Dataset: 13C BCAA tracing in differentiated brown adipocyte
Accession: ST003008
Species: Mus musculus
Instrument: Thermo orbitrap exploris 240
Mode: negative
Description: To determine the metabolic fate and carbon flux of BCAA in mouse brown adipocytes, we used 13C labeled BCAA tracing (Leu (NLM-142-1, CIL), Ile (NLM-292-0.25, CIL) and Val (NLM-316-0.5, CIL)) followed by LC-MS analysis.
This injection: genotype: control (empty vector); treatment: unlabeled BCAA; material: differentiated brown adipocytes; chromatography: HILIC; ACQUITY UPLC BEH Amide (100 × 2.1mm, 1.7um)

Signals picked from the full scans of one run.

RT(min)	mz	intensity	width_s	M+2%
2.35	170.9931	1.1e5	8	-
2.36	116.9286	9.2e5	51	-
2.36	323.0540	3.1e5	16	-
2.36	131.0714	3.1e5	6	-
2.36	271.0825	2.9e5	9	-
2.36	182.9886	1.8e5	25	-
2.36	127.0037	1.6e5	41	-
2.36	317.0993	1.5e5	9	-
2.36	357.1188	1.3e5	10	-
2.36	187.0193	9.9e4	9	-
2.37	149.0456	4.9e5	14	-
2.37	325.1507	3.2e5	17	-
2.37	351.0500	2.7e5	11	-
2.37	185.0222	2.3e5	9	-
2.37	357.0824	1.7e5	25	-
2.37	328.1252	1.1e5	15	-
2.37	212.0413	8.6e4	9	-
2.39	366.0611	1.5e5	5	-
2.39	205.0289	1.2e5	42	-
2.39	298.0782	1.2e5	13	-
2.39	387.1658	1.1e5	13	-
2.40	178.9882	4.5e5	18	-
2.40	259.0645	1.6e5	19	-
2.40	123.0338	1.5e5	23	-
2.40	186.0773	1.1e5	25	-
2.40	331.9731	1.1e5	4	-
2.40	116.0354	1.0e5	42	-
2.42	299.0775	1.1e6	19	-
2.42	206.0071	6.3e5	17	-
2.42	219.9897	2.1e5	8	-
2.42	228.0283	1.2e5	30	-
2.42	193.0719	8.0e4	10	-
2.43	265.0482	1.2e6	14	-
2.43	282.0056	1.9e5	9	-
2.43	281.0223	1.7e5	12	-
2.43	315.1089	1.0e5	12	-
2.44	217.0175	3.9e5	18	-
2.44	121.0324	3.0e5	7	-
2.44	204.0360	2.6e5	18	-
2.44	347.0509	1.1e5	14	-
2.44	121.0342	9.5e4	10	-
2.44	221.9811	8.2e4	14	-
2.46	163.0401	2.5e5	13	-
2.46	219.0065	2.4e5	17	-
2.46	191.0133	2.1e5	7	-
2.46	255.0472	1.5e5	28	-
2.47	265.0114	2.5e5	19	-
2.47	285.0358	1.5e5	19	-
2.47	211.0281	1.3e5	13	-
2.47	167.9972	8.1e4	15	-
2.48	94.9808	5.5e5	13	-
2.48	121.0318	4.8e5	10	-
2.48	121.0329	2.0e5	5	-
2.48	286.0934	8.9e4	10	-
2.50	181.0004	3.0e5	33	-
2.50	225.0980	1.3e5	12	-
2.50	239.9702	9.8e4	19	-
2.50	97.0407	9.2e4	13	-
2.51	253.0931	1.3e5	14	-
2.52	313.0309	7.9e4	5	-
2.54	231.0276	1.1e6	11	-
2.54	163.0400	1.9e5	10	-
2.54	247.0016	1.2e5	10	-
2.54	305.1720	8.6e4	7	-
2.55	401.2404	1.6e5	20	-
2.55	224.9601	8.5e4	23	-
2.57	165.0193	7.1e5	15	-
2.57	270.0886	1.2e5	20	-
2.57	161.9136	1.0e5	35	-
2.57	253.0402	9.7e4	35	-
2.57	275.0539	9.4e4	12	-
2.57	341.0250	8.5e4	4	-
2.58	264.0127	3.2e5	25	-
2.58	121.0278	2.7e5	6	-
2.58	157.0506	1.2e5	21	-
2.60	162.9399	1.9e5	57	-
2.60	289.1018	1.6e5	12	-
2.60	305.0071	1.4e5	8	-
2.60	315.0837	1.0e5	9	-
2.60	356.1711	9.2e4	10	-
2.60	322.0465	8.6e4	29	-
2.60	256.0828	7.9e4	5	-
2.61	202.0868	5.7e5	24	-
2.61	203.0865	3.8e5	25	-
2.61	164.0214	3.4e5	110	-
2.61	203.0858	3.0e5	21	-
2.61	207.9535	2.9e5	29	-
2.61	384.0980	1.5e5	23	-
2.61	340.0104	1.2e5	12	-
2.61	338.0415	8.6e4	17	-
2.61	319.0760	8.0e4	23	-
2.62	289.0332	7.4e5	10	-
2.62	231.9436	3.1e5	24	-
2.62	171.0430	2.3e5	10	-
2.62	316.9213	1.4e5	18	-
2.62	399.0307	1.2e5	10	-
2.62	228.0450	8.8e4	26	-
2.62	408.8933	8.0e4	23	-
2.64	122.0329	1.0e6	8	-
2.64	203.0743	6.1e5	17	-
2.64	225.0435	1.5e5	8	-
2.64	736.0063	1.4e5	22	-
2.64	201.0709	1.3e5	13	-
2.64	308.0084	1.3e5	24	-
2.64	366.9610	1.0e5	8	-
2.64	214.9789	9.2e4	13	-
2.64	339.9425	8.4e4	28	-
2.64	289.9022	7.9e4	28	-
2.65	433.0297	9.3e4	9	-
2.65	160.9413	7.9e4	29	-
2.67	87.0151	4.4e5	6	-
2.67	87.0003	2.7e5	6	-
2.67	87.0009	2.7e5	8	-
2.67	87.0033	2.5e5	10	-
2.67	86.0249	2.4e5	14	-
2.67	87.0172	2.2e5	11	-
2.67	87.0232	1.8e5	7	-
2.67	86.9953	1.6e5	19	-
2.67	87.0410	1.5e5	11	-
2.67	87.0302	1.4e5	18	-
2.67	111.9473	1.1e5	46	-
2.67	114.9360	8.9e4	8	-
2.68	212.9807	9.3e5	20	-
2.68	223.0824	5.0e5	10	-
2.68	241.0695	4.3e5	26	-
2.68	364.9631	1.3e5	24	-
2.68	255.9683	1.2e5	24	-
2.68	229.9451	1.1e5	5	-
2.70	498.2896	4.7e5	14	-
2.70	249.0630	1.7e5	10	-
2.70	275.0458	1.3e5	32	-
2.70	323.9160	1.1e5	19	-
2.70	341.0404	1.1e5	29	-
2.70	392.9191	1.0e5	23	-
2.70	232.9740	8.8e4	14	-
2.70	202.1089	8.0e4	9	-
2.71	222.9643	1.2e6	25	-
2.71	307.0050	1.1e6	24	-
2.71	195.0876	6.7e5	10	-
2.71	298.9627	4.1e5	14	-
2.71	202.0886	2.7e5	14	-
2.71	280.0676	1.7e5	19	-
2.71	215.0328	1.3e5	10	-
2.71	285.2074	1.2e5	9	-
2.71	283.9518	8.8e4	24	-
2.71	314.9367	8.0e4	12	-
2.73	139.9825	4.8e5	19	-
2.73	307.9420	3.0e5	25	-
2.73	417.0026	2.8e5	22	-
2.73	267.0723	2.0e5	11	-
2.73	202.0933	1.7e5	17	-
2.73	202.0627	1.4e5	12	-
2.73	278.0520	1.4e5	25	-
2.73	197.9424	1.1e5	18	-
2.73	154.0371	1.0e5	21	-
2.73	468.9173	8.6e4	5	-
2.73	467.9805	8.4e4	10	-
2.73	93.9729	8.3e4	17	-
2.74	509.2887	2.7e5	11	-
2.74	79.9573	2.6e5	11	-
2.74	105.0193	1.7e5	14	-
2.74	186.0773	8.0e4	38	-
2.76	247.9848	1.1e6	20	-
2.76	144.9674	4.6e5	33	-
2.76	238.9383	1.7e5	24	-
2.76	165.0782	1.5e5	10	-
2.76	187.9605	1.5e5	28	-
2.76	239.0773	1.5e5	11	-
2.76	263.9587	1.3e5	17	-
2.76	290.0318	1.1e5	19	-
2.76	138.9860	9.6e4	11	-
2.76	276.9807	8.3e4	7	-
2.76	383.9397	8.1e4	22	-
2.77	138.9901	2.1e5	19	-
2.77	357.9822	2.1e5	17	-
2.77	300.9880	1.8e5	24	-
2.77	391.9821	1.0e5	24	-
2.77	202.9773	7.8e4	16	-
2.79	281.9845	2.9e5	27	-
2.80	322.9790	2.3e5	24	-
2.80	202.0647	1.1e5	5	-
2.81	202.0728	8.0e5	18	-
2.81	114.0197	2.1e5	16	-
2.81	280.9230	1.2e5	17	-
2.83	177.0227	3.3e5	26	-
2.83	163.0400	2.0e5	11	-
2.83	173.1184	1.4e5	10	-
2.83	139.9910	9.7e4	15	-
2.84	112.0041	5.3e5	49	-
2.84	203.0865	3.6e5	12	-
2.84	113.9913	1.4e5	4	-
2.84	483.2730	1.4e5	9	-
2.84	432.9766	1.3e5	24	-
2.86	294.0833	6.7e5	11	-
2.86	269.0628	4.1e5	11	-
2.86	195.9454	3.3e5	17	-
2.86	242.0438	3.3e5	11	38
2.86	225.0436	1.6e5	13	-
2.86	147.0663	1.6e5	25	-
2.86	193.0256	1.3e5	16	-
